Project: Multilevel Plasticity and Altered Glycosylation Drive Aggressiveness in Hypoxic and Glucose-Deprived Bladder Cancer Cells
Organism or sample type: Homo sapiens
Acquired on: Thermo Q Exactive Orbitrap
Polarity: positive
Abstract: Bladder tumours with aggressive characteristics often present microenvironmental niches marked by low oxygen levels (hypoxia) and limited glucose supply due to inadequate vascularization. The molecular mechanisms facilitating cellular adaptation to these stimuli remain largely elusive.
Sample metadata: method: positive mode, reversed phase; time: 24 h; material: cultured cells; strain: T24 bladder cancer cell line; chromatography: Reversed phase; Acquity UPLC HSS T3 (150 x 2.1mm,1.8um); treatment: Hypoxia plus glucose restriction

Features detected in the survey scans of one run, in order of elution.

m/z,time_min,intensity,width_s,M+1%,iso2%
222.9609,3.26,8.3e4,121,-,-
136.0836,3.26,6.5e4,19,-,-
110.0511,3.28,8.3e4,42,-,-
232.9284,3.28,6.3e4,9,-,-
183.0509,3.28,6.2e4,15,-,-
142.9763,3.30,2.6e5,230,-,-
227.1277,3.30,7.7e4,10,-,-
149.0599,3.30,7.6e4,9,-,-
176.0318,3.30,7.0e4,34,-,-
113.9703,3.32,9.3e4,61,-,-
193.1224,3.32,6.2e4,15,-,-
93.0705,3.32,5.7e4,11,-,-
183.1380,3.34,8.4e4,29,-,-
170.1539,3.34,8.0e4,8,-,-
225.1484,3.34,8.0e4,10,-,-
108.0010,3.34,7.8e4,11,-,-
281.0946,3.34,6.5e4,30,-,-
90.0090,3.36,3.2e5,11,-,-
135.9789,3.36,2.3e5,20,-,-
121.0289,3.36,2.0e5,15,-,-
113.9313,3.36,1.9e5,20,-,-
154.9385,3.36,1.3e5,45,-,-
248.1644,3.36,1.3e5,6,-,-
142.9940,3.36,9.9e4,149,-,-
109.9896,3.36,9.9e4,50,-,-
105.4925,3.36,9.2e4,30,-,-
182.9190,3.36,7.6e4,49,-,-
123.0554,3.36,7.1e4,9,-,-
175.1117,3.36,5.8e4,11,-,-
193.1588,3.38,7.9e4,44,-,-
298.9251,3.38,7.6e4,27,-,-
91.0251,3.38,7.4e4,15,-,-
286.8917,3.41,3.3e5,205,-,-
207.1591,3.41,3.2e5,6,-,-
241.0682,3.41,1.4e5,16,-,-
202.1437,3.41,1.4e5,8,-,-
309.2268,3.41,1.2e5,8,-,-
151.0965,3.41,1.1e5,13,-,-
154.4859,3.41,8.6e4,23,-,-
255.0436,3.41,7.0e4,34,-,-
140.1150,3.41,6.4e4,23,-,-
149.0295,3.41,5.9e4,35,-,-
217.9900,3.43,2.3e5,8,-,-
243.0439,3.43,1.9e5,8,-,-
202.0173,3.43,1.5e5,8,-,-
171.0345,3.43,1.4e5,169,-,-
206.0393,3.43,1.2e5,8,-,-
162.9737,3.43,6.7e4,10,-,-
199.1804,3.43,6.5e4,27,-,-
135.9802,3.45,2.1e5,33,-,-
113.9322,3.45,1.8e5,30,-,-
136.0286,3.45,8.7e4,5,-,-
166.0225,3.45,8.5e4,8,-,-
155.0430,3.47,1.1e5,10,-,-
162.0913,3.47,8.4e4,8,-,-
537.1656,3.47,7.1e4,13,-,-
181.1587,3.47,6.4e4,34,-,-
246.9462,3.49,2.5e5,207,-,-
136.0111,3.49,1.6e5,6,-,-
114.9613,3.49,1.1e5,240,-,-
248.0004,3.51,1.4e5,8,-,-
236.0497,3.51,1.4e5,6,-,-
273.0546,3.51,1.2e5,8,-,-
143.0337,3.51,1.1e5,16,-,-
183.0779,3.51,8.4e4,5,-,-
198.0043,3.53,3.3e5,6,-,-
289.0268,3.53,2.6e5,9,-,-
240.1568,3.53,2.6e5,5,-,-
155.0004,3.53,2.3e5,19,-,-
143.0487,3.53,2.1e5,11,-,-
136.0141,3.53,2.0e5,9,-,-
172.1331,3.53,1.5e5,6,-,-
110.0265,3.53,1.5e5,19,-,-
153.0545,3.53,1.4e5,15,-,-
125.9937,3.53,1.3e5,15,-,-
141.9682,3.53,9.8e4,15,-,-
149.0336,3.53,8.8e4,15,-,-
120.0313,3.53,7.3e4,11,-,-
81.5254,3.53,6.7e4,11,-,-
225.1093,3.53,6.2e4,6,-,-
179.0637,3.55,2.8e5,799,-,-
140.9513,3.55,2.2e5,256,-,-
186.1489,3.55,1.1e5,5,-,-
98.5160,3.55,9.9e4,90,-,-
83.0498,3.55,7.2e4,26,-,-
136.0270,3.58,2.4e5,422,-,-
113.9682,3.58,1.7e5,70,-,-
528.4985,3.58,9.2e4,19,-,-
172.0185,3.58,7.4e4,37,-,-
98.5386,3.58,7.1e4,34,-,-
91.0281,3.60,3.2e5,153,-,-
149.0597,3.60,2.0e5,11,-,-
110.0137,3.60,1.9e5,11,-,-
98.5069,3.60,1.5e5,11,-,-
149.0129,3.60,1.2e5,10,-,-
114.0846,3.60,1.2e5,10,-,-
141.9488,3.60,1.2e5,11,-,-
102.0284,3.60,1.1e5,10,-,-
90.5215,3.60,9.7e4,10,-,-
81.5172,3.60,9.4e4,9,-,-
